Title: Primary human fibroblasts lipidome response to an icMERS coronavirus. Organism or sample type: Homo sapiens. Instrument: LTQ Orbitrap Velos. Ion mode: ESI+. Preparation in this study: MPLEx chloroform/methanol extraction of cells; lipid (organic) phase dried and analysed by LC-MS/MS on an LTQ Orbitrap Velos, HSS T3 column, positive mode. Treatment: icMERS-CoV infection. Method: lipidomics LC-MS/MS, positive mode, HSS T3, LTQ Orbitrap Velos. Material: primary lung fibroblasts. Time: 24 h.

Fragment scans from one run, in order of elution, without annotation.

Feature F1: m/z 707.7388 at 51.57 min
184.0735 100
185.0770 34
186.0777 34
187.0813 8
124.9996 4

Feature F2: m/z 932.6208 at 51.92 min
287.0008 100
915.3715 39
788.6144 14
746.5140 13
649.5027 12
631.2849 10
872.6048 10
855.0731 9
913.8795 9
662.3440 8
665.6537 8
627.6075 8
896.8428 8
655.5790 7
703.6844 7
874.7872 6
731.7452 6
644.6708 6
599.5357 5
393.1978 5
310.3836 5
782.0566 5

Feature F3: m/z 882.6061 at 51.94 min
184.0705 100
795.7461 60
864.8834 17
823.8920 16
552.4613 12
554.5802 10
575.5240 10
450.4303 10
570.6677 9
740.6262 9
788.7643 8
627.9255 7
823.2396 7
824.7580 7
697.8965 7
302.1301 7
787.3802 7
780.3452 6
865.6472 6
805.6812 5
626.4351 5
711.7592 5

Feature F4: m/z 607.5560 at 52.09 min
266.2692 100
265.2542 80
267.2778 51
268.2541 34
533.6967 26
551.3475 23
532.6237 17
589.6686 16
247.2622 15
249.2437 14
321.3340 12
269.2083 11
135.0150 8
590.6265 6
250.2278 6
149.0738 6
137.1145 6
152.1632 6
531.6823 6
179.2231 5
549.5427 5
163.1363 5

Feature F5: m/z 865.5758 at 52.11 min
681.7708 100
848.8051 42
807.8860 38
542.6660 29
808.7230 26
806.7426 22
606.7841 18
679.9015 13
312.3242 12
738.0179 10
255.1839 9
524.8102 9
683.5832 9
611.7962 8
600.6093 8
476.5377 8
554.5451 8
680.6175 7
342.3198 7
197.0237 7
654.5869 7
805.7268 7

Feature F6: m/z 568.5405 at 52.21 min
551.6043 100
550.6949 83
523.6760 56
512.4110 38
532.6953 20
513.4926 16
297.1099 16
533.5763 14
508.6947 13
549.9230 11
505.7311 9
534.6880 9
503.2719 7
492.5997 7
343.3212 7
430.5145 7
495.8091 7
262.7090 6
398.4091 6
223.1829 5
375.3719 5
540.7337 5

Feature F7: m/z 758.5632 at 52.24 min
184.0320 100
700.5632 37
682.6542 33
185.0133 22
186.0264 9
538.6456 5
520.5723 4
604.6458 4

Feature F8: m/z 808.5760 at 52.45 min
184.0064 100
185.0062 20
749.6385 12
185.9628 7
726.8691 3
748.5885 3

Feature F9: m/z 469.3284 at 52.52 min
452.4189 100
329.2359 81
450.5309 32
409.4596 20
413.4854 15
424.4228 13
411.3940 11
259.1921 10
343.3790 9
330.3286 9
171.0556 8
217.1599 6
427.4782 6
436.3765 5
365.3143 5
419.4306 5
179.1211 5

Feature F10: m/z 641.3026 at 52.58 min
624.2161 100
267.2052 68
339.9981 30
249.2000 5
622.6721 4

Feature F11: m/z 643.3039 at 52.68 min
626.3060 100
267.2338 40
269.3065 17
342.0733 15
341.3266 11
268.2930 9
624.8002 7
340.1671 7
359.3631 4

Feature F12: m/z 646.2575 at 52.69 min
628.6959 100
628.0271 54
629.5448 51
319.3488 17
360.3436 17
270.2928 12
361.4464 12
343.2873 10
466.5529 10
611.5897 10
544.5927 9
268.0049 9
342.2933 9
637.5519 8
586.7466 8
362.3624 8
616.6700 7
320.3183 7
255.1478 7
341.2933 7
363.3535 6
201.1107 6

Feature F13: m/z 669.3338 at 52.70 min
545.5948 100
523.6299 12
544.6035 10
651.7527 9
652.5944 5

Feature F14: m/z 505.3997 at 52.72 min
487.5742 100
488.5255 26
449.4695 14
469.5604 12
486.6727 11
445.4820 9
497.0942 6
439.7606 6
477.7536 5
249.2747 4
474.5764 4
403.4670 3
162.1463 3
441.7288 3
455.4652 3
448.3941 3

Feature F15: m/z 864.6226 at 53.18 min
679.6999 100
733.6816 98
806.6306 37
732.7139 26
846.8917 6
777.5137 4

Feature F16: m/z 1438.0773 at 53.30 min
732.7202 100
706.7318 87
733.6963 42
707.6945 27
915.8062 17
916.7997 17
746.7428 14
705.9777 14
720.7117 11
747.7260 5
889.9331 5
721.7006 4
1379.1653 4
917.7854 4
734.6583 3

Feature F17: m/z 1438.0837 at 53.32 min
732.6236 100
706.6256 67
915.6670 34
705.7280 23
746.6527 13
916.7002 13
733.6127 13
720.6672 8
1379.1412 4
889.7451 4

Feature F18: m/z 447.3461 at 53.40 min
289.1558 100
141.0398 80
307.1525 39
85.0623 22
99.0761 19
148.9708 8
431.1238 3

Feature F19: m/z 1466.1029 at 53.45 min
733.6941 100
732.7035 67
734.6744 51
747.7163 13
746.7179 8
748.7183 8
916.7552 6
1407.1377 5
917.7578 4

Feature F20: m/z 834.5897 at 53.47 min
183.9630 100
747.5748 41
184.9718 17
185.9636 7
649.6714 5

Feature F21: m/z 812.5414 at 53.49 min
627.6544 100
207.9645 24
725.6184 23
605.6750 20
769.6045 15
671.7203 12
714.6779 9
184.0166 4

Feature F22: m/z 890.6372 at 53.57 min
832.7645 100
759.7274 99
705.6812 46
758.9566 15
831.6014 13
872.8830 8
469.5294 5
707.5910 5
803.4456 5
629.7565 4
341.0986 3
773.7484 3
808.6851 3
732.6947 3

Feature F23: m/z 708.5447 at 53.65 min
184.0732 100
185.0768 27
186.0775 12

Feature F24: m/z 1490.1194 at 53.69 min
758.6232 100
732.6281 88
772.6520 15
746.6925 12
1431.1257 7
941.7155 6
915.6923 4
759.3954 3

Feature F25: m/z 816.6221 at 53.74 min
631.6708 100
675.6541 35
183.9758 12
630.7205 9
758.7484 8
757.6370 8
718.6471 6
629.6519 5
798.7724 3

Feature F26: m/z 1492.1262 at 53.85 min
759.7079 100
733.6908 90
732.6763 67
758.6933 64
760.7014 53
734.6874 41
773.7407 15
747.6833 14
1433.2017 9
746.6888 9
748.7909 8
774.7008 8
772.7199 8
916.7534 7
942.7612 5
917.7867 4
943.7817 4
915.7773 3

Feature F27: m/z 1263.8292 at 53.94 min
972.9518 100
971.9363 52
970.9152 47
955.8876 43
782.8024 22
623.6896 20
973.7130 19
1007.7151 18
792.8717 16
969.9695 15
632.7634 15
793.7673 14
1080.1415 13
1187.9800 12
631.7432 11
954.6346 11
1246.1588 10
734.6069 10
527.2786 8
956.7297 6
612.9496 6
475.9041 6

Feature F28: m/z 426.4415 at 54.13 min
409.4849 100
408.4597 81
390.4032 16
281.3223 13
259.2935 13
366.4463 10
391.3564 10
329.3650 10
396.6890 9
417.3456 9
380.6613 9
365.4232 8
255.2603 8
264.3117 8
348.4286 7
185.0822 6
370.4075 6
336.2076 6
257.1881 5
398.6812 5
159.1467 5
213.1354 5

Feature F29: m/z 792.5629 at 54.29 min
184.0734 100
607.5571 23
651.5330 15
264.2686 5
606.5537 4
124.9998 3

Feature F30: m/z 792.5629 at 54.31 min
607.6361 100
651.6155 45
606.7090 24
605.6545 14
183.9962 8
650.7747 4

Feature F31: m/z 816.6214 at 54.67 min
631.6982 100
675.6476 50
758.7100 16
184.0218 12
757.6541 4
773.4974 4
718.6144 3

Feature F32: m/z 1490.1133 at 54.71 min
758.6917 100
732.6856 88
772.6953 14
746.7197 10
1431.1821 7
915.7255 5
941.8356 4

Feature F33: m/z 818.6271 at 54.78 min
633.7624 100
759.6976 67
184.1070 34
677.7875 31
635.6199 21
631.8357 14
760.8249 14
632.9550 13
720.6835 10
800.7385 7
676.7598 6
638.9124 5
741.7421 5
758.8914 4
808.7321 4

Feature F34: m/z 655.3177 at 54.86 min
638.0443 100
281.2842 51
369.4483 16
636.8979 15
371.3359 10
599.6232 8
341.3406 8
340.1183 6
609.6234 6
159.0994 5
263.3128 5
595.5855 5
597.5721 4
201.1072 4
524.7442 4
213.2065 4
638.8969 4
619.5015 3
506.7582 3
539.2659 3
145.1791 3
175.0992 3

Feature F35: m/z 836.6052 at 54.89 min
184.0030 100
651.5992 26
184.9878 20
754.6025 13
262.0140 9
186.0409 8
777.5542 6
749.5623 6

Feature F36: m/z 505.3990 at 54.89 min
449.3543 100
95.0852 82
446.2778 56
111.1161 55
123.1166 54
104.8682 43
137.1312 42
471.2642 40
492.5731 36
142.1728 35
219.2059 35
357.4008 35
280.7681 31
135.0915 29

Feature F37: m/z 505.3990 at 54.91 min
487.4851 100
488.4775 28
449.5312 20
497.1862 16
446.3309 12
445.3588 11
439.3129 10
295.2648 7
459.5620 6
337.3044 6
263.1493 6
435.8045 5
181.1277 5
319.2487 5
267.1686 5
151.0534 5
249.3017 4
460.4455 4
365.3392 4
207.1646 4
393.3556 4
489.2005 4

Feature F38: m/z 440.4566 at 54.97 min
384.3265 100
422.5178 68
423.5139 31
328.3716 24
385.1587 13
383.4136 8
380.2376 8
382.6971 7
431.8882 5
398.4314 5
396.4767 4
412.1519 4
433.2825 4
327.4009 3
387.4406 3
312.8629 3

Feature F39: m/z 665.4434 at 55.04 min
184.0733 100
553.3378 30
609.4056 26
185.0756 15
665.4411 15
648.5438 15
497.2759 14
552.3325 8
396.2629 8
123.9338 7
496.2639 7
577.9708 7
348.0663 6
556.3072 6
259.2701 6
131.9320 6

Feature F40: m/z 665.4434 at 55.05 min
609.4987 100
647.6915 77
648.6720 39
630.6429 27
184.0373 15
646.8400 14
607.7009 12
608.6110 8
577.7957 6
649.7105 6
602.7657 5
603.7310 5
605.5978 5
619.6369 5
459.4816 5
633.7946 4
595.3055 4
553.2376 3
541.8775 3
284.3436 3
620.7831 3

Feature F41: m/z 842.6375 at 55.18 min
657.7555 100
701.6793 40
784.8469 17
783.6854 16
184.0547 6
656.7774 6
655.7440 5
824.8406 3

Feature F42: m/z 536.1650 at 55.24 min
281.0513 100
299.0619 88
415.0370 57
149.0449 56
344.9768 21
341.0180 15
359.0288 15
221.0845 14
223.0638 12
326.9660 11
147.0658 10
167.0555 9
239.0952 6
225.0431 4
503.1082 3
355.0703 3

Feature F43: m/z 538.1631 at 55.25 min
417.0349 100
283.0484 100
149.0448 97
301.0591 94
281.0512 88
299.0617 78
282.0515 43
300.0623 36
346.9738 30
151.0416 27
361.0261 22
343.0156 21
416.0373 18
147.0657 17
221.0843 17
167.0554 17
328.9633 16
223.0654 15
415.0368 15
344.9763 12
150.0437 12
359.0290 10

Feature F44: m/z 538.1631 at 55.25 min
521.1844 100
505.1872 39
283.0763 10
281.0732 8
282.0952 4
301.0661 4

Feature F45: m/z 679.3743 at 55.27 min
323.3604 100
662.3163 85
322.0721 43
305.3494 19
660.8005 4
623.4797 4

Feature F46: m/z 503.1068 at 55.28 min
149.0449 100
281.0512 68
299.0619 62
344.9766 47
326.9660 24
221.0844 22
147.0657 18
167.0555 17
415.0370 13
341.0179 13
359.0286 12
239.0951 8
324.9863 4
264.2686 3

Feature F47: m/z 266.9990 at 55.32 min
224.9788 100
223.9781 16
248.9792 7
227.2581 6
105.0384 6
110.0217 6
250.9921 6
143.9097 6

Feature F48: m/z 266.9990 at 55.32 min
249.2484 100
250.3073 31
225.0329 23
181.1912 17
184.8963 15
109.0404 14
191.2077 13
153.1599 11
169.0939 11
203.2549 9
193.0230 9
209.1161 8
177.9484 7
211.1736 5

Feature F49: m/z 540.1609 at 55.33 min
283.0484 100
301.0589 92
419.0327 78
149.0449 66
303.0564 41
151.0414 40
285.0457 37
284.0490 32
302.0593 32
417.0348 29
282.0517 27
281.0513 27
300.0621 24
299.0617 23
418.0350 22
348.9724 19
346.9736 18
150.0437 14
361.0259 13
343.0158 13
223.0798 13
345.0134 12

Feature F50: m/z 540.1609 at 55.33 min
523.2344 100
507.1756 43
283.0966 10
522.3278 8
285.0880 5
284.0963 5
301.1077 3

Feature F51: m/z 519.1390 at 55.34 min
281.0511 100
299.0618 96
149.0449 69
344.9765 33
415.0368 27
326.9655 19
221.0844 17
341.0173 14
147.0658 12
167.0553 12
359.0280 10
223.0641 10
225.0438 7
239.0933 5
355.0716 3

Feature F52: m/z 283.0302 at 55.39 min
266.0194 100
267.0158 92

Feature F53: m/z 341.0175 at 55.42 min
341.0176 100
324.9863 19
326.9646 1
95.0849 1

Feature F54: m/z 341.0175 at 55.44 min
326.0326 100
325.0443 72
323.3493 21
267.2878 9
299.1429 7
109.0874 6
281.2660 5
96.9935 4
163.0390 4
327.1018 3

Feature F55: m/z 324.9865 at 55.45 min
324.9864 100
265.9887 1
264.9872 1
309.9627 1

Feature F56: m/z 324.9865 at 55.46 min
307.3207 100
265.0682 58
306.2785 32
267.2213 29
289.3227 18
282.9803 14
183.1053 10
167.1730 8
264.1223 8
221.1464 7
191.2238 7
215.0973 7
211.1236 6
229.0712 6
266.1127 6
308.2404 6
185.2099 6
81.0846 5
269.1674 4
210.0786 4
189.1930 4
268.2415 4

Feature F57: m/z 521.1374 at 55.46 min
264.2684 100
265.2719 21
282.2794 16
252.2683 14
502.5007 6
283.2834 4
149.0449 4
95.0851 3

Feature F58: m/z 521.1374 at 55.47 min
505.1992 100
264.2742 64
502.5947 57
283.0553 33
503.5742 26
281.0435 21
282.1527 18
265.2763 13
504.5661 13
301.0508 9
490.6758 9
299.1633 8
300.0264 5
491.5920 4

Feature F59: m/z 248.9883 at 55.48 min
132.0850 100
118.1290 16
176.1235 12
231.2221 12
239.0189 4
161.1828 4

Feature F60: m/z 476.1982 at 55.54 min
221.0843 100
149.0448 77
225.0430 77
295.1028 50
281.0510 47
299.0617 44
239.0949 40
369.1216 26
207.0324 17
147.0656 16
167.0555 11
355.0697 6
313.1126 6
209.0120 5
285.0112 4

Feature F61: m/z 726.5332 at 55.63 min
365.2954 100
364.3126 83
366.2713 38
362.3017 31
708.6072 28
707.6120 21
361.3014 19
363.3188 17
666.5842 4
667.5425 3

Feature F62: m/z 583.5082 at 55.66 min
279.2235 100
527.4012 70
565.5356 39
269.1718 21
491.4967 21
285.0878 15
203.1473 11
509.5540 7
277.2744 7
287.2354 7
271.2832 6
547.5424 5
471.4177 5
425.4442 5
261.2346 5
297.3250 4
525.5599 4
145.0077 4
305.2554 4
267.1229 3
283.3432 3
171.0613 3

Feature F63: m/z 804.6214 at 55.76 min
184.0733 100
621.4847 18
146.9817 12
124.9996 4
599.5007 4
619.5656 3
